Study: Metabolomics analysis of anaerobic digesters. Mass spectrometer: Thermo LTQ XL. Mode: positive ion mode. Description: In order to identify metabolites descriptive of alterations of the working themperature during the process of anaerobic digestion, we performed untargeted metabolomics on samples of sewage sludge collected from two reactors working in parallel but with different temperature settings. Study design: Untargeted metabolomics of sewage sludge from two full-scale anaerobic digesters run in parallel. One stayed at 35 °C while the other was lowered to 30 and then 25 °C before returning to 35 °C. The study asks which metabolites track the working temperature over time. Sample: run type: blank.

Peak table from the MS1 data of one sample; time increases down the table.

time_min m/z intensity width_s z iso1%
9.18 200.027 8.9e3 14 - -
9.18 503.333 5.1e3 7 - -
9.19 117.113 1.2e5 20 - -
9.19 179.035 1.7e4 16 - -
9.19 480.280 9.4e3 26 - -
9.19 207.159 8.6e3 33 - -
9.22 112.895 2.7e4 7 - -
9.22 284.085 6.4e3 14 - -
9.24 206.046 9.3e3 25 - -
9.24 362.025 8.4e3 10 - -
9.24 98.975 7.7e3 12 - -
9.24 256.939 6.8e3 13 - -
9.24 365.156 6.1e3 13 - -
9.25 153.089 5.6e4 25 - -
9.25 325.072 2.9e4 16 - -
9.25 204.141 2.2e4 27 - -
9.25 177.142 7.4e3 9 - -
9.25 193.141 6.0e3 15 - -
9.25 139.987 5.4e3 11 - -
9.27 64.015 3.3e5 6 1 2
9.27 181.028 1.9e5 71 - -
9.27 165.109 6.9e4 9 - -
9.28 60.057 1.9e4 6 - -
9.28 346.163 9.4e3 19 - -
9.30 140.001 1.8e5 90 1 4
9.30 309.098 1.4e4 15 - -
9.30 456.350 7.3e3 46 - -
9.30 95.024 6.3e3 7 - -
9.30 459.350 5.3e3 9 - -
9.31 158.996 7.6e4 120 - -
9.31 286.100 1.1e4 11 - -
9.31 286.129 8.8e3 7 - -
9.31 593.201 6.3e3 7 - -
9.31 254.157 6.0e3 5 - -
9.31 242.087 5.9e3 5 - -
9.33 326.065 2.9e4 10 - -
9.33 164.106 2.8e4 3 - -
9.33 105.042 1.0e4 5 - -
9.34 112.895 2.5e4 6 - -
9.34 200.019 1.0e4 17 - -
